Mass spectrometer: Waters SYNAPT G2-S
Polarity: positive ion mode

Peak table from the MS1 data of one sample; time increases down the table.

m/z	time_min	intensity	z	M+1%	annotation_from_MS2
616.3706	8.45	1.3e4	-	-
611.0539	8.45	1.2e4	3	162
779.5027	8.45	9.3e3	-	-
189.1484	8.45	8.8e3	-	-
281.1835	8.45	7.5e3	-	-
252.1630	8.45	6.3e3	-	-
303.1960	8.45	5.8e3	-	-
691.0888	8.45	5.4e3	-	-
230.1496	8.45	5.3e3	-	-
568.3374	8.53	1.2e6	-	-	LPC 22:6, C30H50NO7P [M+H]+
585.3692	8.53	2.3e5	2	60
607.3816	8.53	1.9e5	2	61
702.4417	8.53	1.8e5	2	73
724.4552	8.53	1.2e5	2	72
699.9639	8.53	6.1e4	-	-
554.0061	8.53	5.2e4	3	90
568.6809	8.53	4.7e4	3	84
819.5147	8.53	4.5e4	-	-
490.6330	8.53	4.3e4	3	82
721.9761	8.53	4.1e4	-	-
583.3569	8.53	3.5e4	3	88
841.5266	8.53	3.3e4	-	-
632.0546	8.53	2.4e4	3	98
646.7293	8.53	2.0e4	3	100
145.1223	8.53	1.4e4	-	-
661.7409	8.53	1.3e4	3	71
639.3922	8.53	1.2e4	-	-
594.3579	8.53	1.2e4	-	-
581.7043	8.53	1.1e4	-	-
676.0804	8.53	8.4e3	-	-
591.3726	8.53	8.3e3	-	-
733.4963	8.53	7.6e3	-	-
645.0771	8.53	7.5e3	-	-
654.4101	8.53	6.2e3	-	-
652.0577	8.53	5.6e3	-	-
648.3928	8.53	5.3e3	-	-
544.3373	8.60	1.1e6	-	-
658.4160	8.60	2.0e5	2	69
680.4291	8.60	1.7e5	2	72
563.3559	8.60	1.6e5	-	-
541.3432	8.60	1.3e5	2	56
775.4895	8.60	9.0e4	2	81
797.5021	8.60	7.2e4	2	78
655.9378	8.60	6.6e4	2	69
539.3311	8.60	3.7e4	3	78
647.4239	8.60	3.6e4	-	-
773.0104	8.60	3.3e4	2	87
523.3433	8.60	2.6e4	-	-
795.0232	8.60	2.5e4	-	-
617.3780	8.60	2.3e4	3	96
615.7259	8.60	1.1e4	-	-
821.5413	8.60	7.1e3	-	-
614.3902	8.68	2.7e5	-	-
636.4029	8.68	2.3e5	-	-
731.4630	8.68	1.6e5	2	76
753.4754	8.68	1.0e5	2	74
633.9250	8.68	7.2e4	-	-
573.3533	8.68	6.2e4	3	82
509.9804	8.68	6.0e4	-	-
728.9848	8.68	5.7e4	-	-
588.0284	8.68	4.5e4	3	95
524.6556	8.68	4.3e4	3	82
666.4064	8.68	4.1e4	2	54
750.9977	8.68	3.6e4	-	-
625.4107	8.68	3.2e4	-	-
848.5354	8.68	3.1e4	2	96
720.4723	8.68	3.0e4	-	-
602.7033	8.68	2.9e4	3	97
651.7361	8.68	2.4e4	3	60
623.3798	8.68	2.0e4	-	-
664.4226	8.68	1.4e4	-	-
666.0773	8.68	1.4e4	-	-
203.1640	8.68	1.1e4	-	-
680.7503	8.68	9.3e3	3	104
756.4751	8.68	7.4e3	-	-
592.3770	8.75	2.3e5	2	60
687.4370	8.75	2.0e5	2	69
709.4499	8.75	1.7e5	2	72
544.0027	8.75	6.5e4	-	-
684.9589	8.75	6.3e4	2	77
804.5099	8.75	6.2e4	2	83
558.6779	8.75	5.9e4	-	-
622.0511	8.75	3.7e4	3	172
698.4558	8.75	3.4e4	-	-
581.3845	8.75	2.8e4	-	-
636.7264	8.75	2.6e4	3	94
802.0313	8.75	2.4e4	-	-
827.5267	8.75	2.2e4	-	-
620.3985	8.75	2.1e4	-	-
696.4250	8.75	1.9e4	-	-
159.1379	8.75	1.7e4	-	-
601.3653	8.75	1.4e4	-	-
700.4326	8.75	1.3e4	-	-
635.0746	8.75	1.3e4	-	-
259.1703	8.75	7.8e3	-	-
725.4675	8.75	7.3e3	-	-
237.1578	8.75	7.1e3	-	-
288.1912	8.75	6.7e3	-	-
715.1083	8.75	6.4e3	-	-
310.2044	8.75	6.2e3	-	-
266.1781	8.75	5.9e3	-	-
777.5160	8.75	5.7e3	-	-
293.1952	8.75	4.9e3	-	-
665.4234	8.81	2.4e5	2	69
548.3513	8.81	1.4e5	-	-
760.4836	8.81	9.9e4	2	82
782.4969	8.81	8.2e4	1	46
662.9455	8.81	7.0e4	-	-
578.3578	8.81	5.7e4	-	-
592.7005	8.81	4.8e4	3	96
654.4296	8.81	4.3e4	-	-
673.4117	8.81	4.2e4	1	43
607.7103	8.81	3.7e4	-	-
758.0049	8.81	3.4e4	-	-
749.4911	8.81	2.1e4	-	-
670.7487	8.81	1.8e4	3	86
656.0734	8.81	1.8e4	3	132
813.5135	8.81	1.6e4	1	37
124.9645	8.81	5.3e3	-	-
496.3388	8.89	6.7e6	1	34	LPC 16:0, C24H50NO7P [M+H]+
643.4108	8.89	1.5e5	-	-
184.0733	8.89	1.1e5	-	-
738.4704	8.89	9.3e4	2	75
833.5308	8.89	4.4e4	2	80
735.9916	8.89	3.9e4	2	77
727.4780	8.89	2.5e4	-	-
747.4581	8.89	1.0e4	-	-
599.3847	8.96	1.9e5	1	25
694.4441	8.96	1.8e5	2	74
621.3968	8.96	1.5e5	2	65
716.4572	8.96	1.3e5	-	-
526.3375	8.96	6.8e4	-	-
789.5047	8.96	6.4e4	2	83
691.9661	8.96	5.7e4	-	-
811.5162	8.96	5.2e4	-	-
612.0472	8.96	3.8e4	3	95
597.3722	8.96	3.7e4	-	-
702.4335	8.96	3.5e4	-	-
626.7222	8.96	2.6e4	3	92
787.0258	8.96	2.3e4	-	-
725.4443	8.96	2.1e4	-	-
675.4214	8.96	1.9e4	3	74
607.8727	8.96	1.9e4	-	-
641.3988	8.96	1.8e4	3	81
690.0958	8.96	1.1e4	-	-
712.4506	8.96	7.6e3	-	-
544.3351	9.04	2.3e5	-	-
672.4312	9.04	1.5e5	1	34
767.4901	9.04	8.1e4	2	77
765.0123	9.04	3.1e4	-	-
681.4176	9.04	2.1e4	-	-
646.0694	9.04	2.0e4	3	113
775.9801	9.04	1.5e4	-	-
661.0797	9.04	1.4e4	-	-
679.4267	9.04	1.2e4	-	-
678.4394	9.04	1.2e4	-	-
650.4176	9.10	1.3e5	-	-
628.4048	9.10	1.3e5	2	66
723.4643	9.10	1.0e5	2	74
745.4780	9.10	8.5e4	-	-
818.5250	9.10	3.8e4	2	76
731.4530	9.10	2.7e4	-	-
631.3936	9.10	2.6e4	-	-
753.4644	9.10	2.6e4	-	-
616.7194	9.10	2.3e4	-	-
712.4688	9.10	2.0e4	-	-
659.4089	9.10	1.8e4	-	-
636.8927	9.10	1.7e4	2	126
680.0905	9.10	1.2e4	-	-
694.7676	9.10	1.0e4	-	-
807.5285	9.10	1.0e4	-	-
609.3824	9.10	9.3e3	-	-
701.4503	9.19	1.0e5	-	-
772.4868	9.19	8.6e4	1	33
816.5139	9.19	7.4e4	-	-
796.5105	9.19	4.5e4	2	77
709.4401	9.19	3.1e4	-	-
602.3778	9.19	2.4e4	-	-
650.7412	9.19	1.5e4	3	88
614.8793	9.19	1.4e4	-	-
665.7520	9.19	1.4e4	-	-
649.4192	9.19	1.2e4	-	-
593.3618	9.19	1.0e4	-	-
640.4075	9.25	2.4e5	-	-
684.4324	9.25	1.3e5	1	30
727.4556	9.25	9.9e4	1	46
752.4823	9.25	5.5e4	2	71
661.4430	9.25	3.3e4	-	-
687.4267	9.25	2.6e4	2	57
847.5415	9.25	1.9e4	2	88
636.0663	9.25	1.6e4	-	-
657.4245	9.31	6.9e4	-	-
730.4702	9.31	5.3e4	-	-
825.5287	9.31	2.6e4	-	-
760.4714	9.31	1.7e4	-	-
738.9583	9.31	1.6e4	-	-
737.4632	9.31	1.5e4	-	-
685.0961	9.31	1.1e4	-	-
803.5160	9.40	2.6e4	-	-
133.0859	9.40	2.1e4	-	-
709.4601	9.40	2.1e4	-	-
621.3865	9.40	2.0e4	-	-
786.4891	9.40	1.8e4	-	-
653.4163	9.40	1.7e4	-	-
716.9441	9.40	1.7e4	-	-
147.1015	9.40	1.2e4	-	-
670.0863	9.40	9.8e3	3	184
724.1176	9.40	9.1e3	-	-
759.4883	9.46	3.6e4	1	43
781.4990	9.46	3.3e4	-	-
741.4677	9.46	2.7e4	-	-
704.4393	9.46	2.6e4	2	53
742.4654	9.46	2.5e4	-	-
702.4385	9.46	2.3e4	-	-
697.4336	9.46	2.1e4	-	-
739.4497	9.46	2.0e4	-	-
710.4335	9.46	2.0e4	-	-
687.4464	9.46	1.9e4	-	-
655.4070	9.46	1.9e4	-	-
671.4133	9.46	1.8e4	-	-
653.4064	9.46	1.8e4	-	-
667.4220	9.46	1.6e4	-	-
715.4385	9.46	1.6e4	-	-
662.4131	9.46	1.5e4	-	-
669.4210	9.46	1.5e4	-	-
191.1277	9.46	1.5e4	-	-
831.5231	9.46	1.5e4	-	-
761.4708	9.46	1.4e4	-	-
718.7839	9.46	1.2e4	3	84
734.9594	9.46	1.2e4	-	-
177.1119	9.46	1.2e4	-	-
789.9949	9.46	1.2e4	-	-
610.3763	9.46	1.1e4	-	-
642.3964	9.46	1.1e4	-	-
664.4276	9.55	3.4e4	-	-
737.4732	9.55	3.2e4	-	-
739.4608	9.55	3.0e4	-	-
745.4680	9.55	2.8e4	-	-
694.4352	9.55	2.5e4	-	-
810.5185	9.55	2.5e4	-	-
717.4464	9.55	2.4e4	-	-
689.4293	9.55	2.3e4	-	-
776.4871	9.55	2.3e4	-	-
794.4937	9.55	2.3e4	-	-
841.5233	9.55	2.2e4	-	-
777.4831	9.55	2.2e4	-	-
732.4539	9.55	2.1e4	-	-
722.4570	9.55	2.0e4	-	-
726.4578	9.55	2.0e4	-	-
823.5136	9.55	1.9e4	-	-
822.5138	9.55	1.9e4	-	-
676.4192	9.55	1.8e4	-	-
654.4056	9.55	1.8e4	-	-
701.4350	9.55	1.8e4	-	-
736.4559	9.55	1.7e4	-	-
642.4157	9.55	1.7e4	-	-
815.5017	9.55	1.6e4	-	-
779.4823	9.55	1.4e4	-	-
751.4842	9.55	1.4e4	2	79
633.3931	9.55	1.1e4	-	-
829.5092	9.55	9.7e3	-	-
753.1403	9.55	9.5e3	-	-
680.6181	9.55	8.1e3	-	-
768.4772	9.61	3.2e4	-	-
797.4964	9.61	2.9e4	-	-
712.4444	9.61	2.7e4	1	71
720.4531	9.61	2.7e4	-	-
756.4708	9.61	2.7e4	-	-
721.4483	9.61	2.5e4	-	-
747.4675	9.61	2.5e4	-	-
693.4441	9.61	2.5e4	2	57
707.4361	9.61	2.5e4	-	-
683.4231	9.61	2.4e4	-	-
755.4764	9.61	2.4e4	2	59
775.4857	9.61	2.4e4	-	-
766.4889	9.61	2.4e4	2	47
787.4966	9.61	2.3e4	-	-
749.4710	9.61	2.3e4	2	51
691.4319	9.61	2.3e4	-	-
706.4382	9.61	2.3e4	-	-
764.4776	9.61	2.2e4	1	77
692.4291	9.61	2.2e4	-	-
699.4370	9.61	2.2e4	-	-
806.5023	9.61	2.1e4	1	74
698.4358	9.61	2.1e4	2	46
725.4571	9.61	2.1e4	2	61
645.4006	9.61	2.1e4	1	62
835.5242	9.61	2.0e4	1	69
791.4875	9.61	2.0e4	-	-
754.4630	9.61	2.0e4	-	-
686.4256	9.61	2.0e4	-	-
770.4776	9.61	1.9e4	-	-
840.5285	9.61	1.9e4	-	-
784.4993	9.61	1.9e4	1	62
805.4993	9.61	1.8e4	-	-
690.4292	9.61	1.8e4	-	-
661.4099	9.61	1.7e4	-	-
793.4914	9.61	1.7e4	-	-
660.4107	9.61	1.7e4	-	-
650.4074	9.61	1.6e4	-	-
839.5376	9.61	1.6e4	-	-
672.4115	9.61	1.5e4	2	87
843.5295	9.61	1.5e4	-	-
682.9224	9.61	1.5e4	-	-
681.4402	9.61	1.4e4	-	-
729.4690	9.61	1.4e4	2	108
730.0540	9.61	1.4e4	-	-
709.8382	9.61	1.3e4	-	-
827.5089	9.61	1.3e4	-	-
677.4182	9.61	1.3e4	-	-
714.7726	9.61	1.3e4	-	-
644.3977	9.61	1.3e4	-	-
663.4106	9.61	1.3e4	-	-
727.9536	9.61	1.2e4	-	-
690.2554	9.61	1.2e4	-	-
818.5067	9.61	1.2e4	-	-
745.9670	9.61	1.2e4	-	-
768.0775	9.61	1.1e4	-	-
744.9726	9.61	1.1e4	-	-
712.8395	9.61	1.1e4	-	-
796.0065	9.61	1.0e4	-	-
710.4581	9.61	1.0e4	-	-
699.7689	9.61	9.9e3	3	148
757.4757	9.69	3.0e4	-	-
741.4618	9.69	3.0e4	-	-
788.4970	9.69	2.9e4	2	51
733.4561	9.69	2.9e4	2	47
695.4281	9.69	2.8e4	-	-
778.4928	9.69	2.7e4	-	-
826.5193	9.69	2.6e4	-	-
758.4762	9.69	2.5e4	-	-
748.4715	9.69	2.5e4	-	-
734.4604	9.69	2.5e4	-	-
800.4994	9.69	2.4e4	1	72
812.5043	9.69	2.4e4	-	-
782.4886	9.69	2.4e4	2	62
673.4199	9.69	2.4e4	-	-
711.4477	9.69	2.4e4	-	-
703.4409	9.69	2.4e4	-	-
750.4659	9.69	2.3e4	-	-
764.4838	9.69	2.3e4	-	-
779.4924	9.69	2.2e4	-	-
780.4871	9.69	2.1e4	-	-
821.5153	9.69	2.0e4	-	-
674.4214	9.69	2.0e4	-	-
792.5002	9.69	1.9e4	-	-
704.4485	9.69	1.9e4	-	-
713.4581	9.69	1.8e4	-	-
741.6603	9.69	1.8e4	-	-
773.4763	9.69	1.7e4	-	-
779.8854	9.69	1.7e4	-	-
668.4134	9.69	1.6e4	-	-
733.0528	9.69	1.6e4	-	-
769.4937	9.69	1.5e4	-	-
844.5267	9.69	1.5e4	1	72
742.0639	9.69	1.5e4	-	-
708.9448	9.69	1.5e4	-	-
818.5217	9.69	1.5e4	-	-
828.5339	9.69	1.4e4	-	-
730.9579	9.69	1.4e4	-	-
723.9522	9.69	1.4e4	-	-
809.5046	9.69	1.4e4	-	-
753.6659	9.69	1.4e4	-	-
678.2464	9.69	1.4e4	-	-
719.9471	9.69	1.3e4	-	-
703.8375	9.69	1.3e4	-	-
697.9300	9.69	1.3e4	-	-
739.9646	9.69	1.3e4	-	-
744.1270	9.69	1.2e4	3	128
659.4159	9.69	1.2e4	-	-
635.4004	9.69	1.2e4	-	-
709.1123	9.69	1.1e4	-	-
700.9439	9.69	1.1e4	-	-
733.2530	9.69	1.1e4	-	-
748.1365	9.69	1.1e4	-	-
684.7624	9.69	1.1e4	-	-
774.2817	9.69	1.1e4	-	-
733.7957	9.69	1.1e4	-	-
787.6962	9.69	1.0e4	-	-
752.8744	9.69	1.0e4	-	-
714.1126	9.69	1.0e4	3	201
771.9831	9.69	9.9e3	-	-
759.0736	9.69	8.9e3	-	-
753.4704	9.76	2.9e4	-	-
762.4763	9.76	2.8e4	-	-
743.4667	9.76	2.2e4	-	-
740.4682	9.76	2.0e4	2	82
706.4446	9.76	2.0e4	-	-
774.4793	9.76	1.9e4	2	73
719.4434	9.76	1.7e4	3	73
761.4894	9.76	1.7e4	-	-
707.4542	9.76	1.6e4	-	-
803.5048	9.76	1.6e4	-	-
849.5299	9.76	1.6e4	-	-
830.5291	9.76	1.5e4	-	-
694.9340	9.76	1.4e4	3	63
741.9627	9.76	1.3e4	-	-
724.0498	9.76	1.3e4	-	-
797.0001	9.76	1.2e4	-	-
756.6650	9.76	1.1e4	-	-
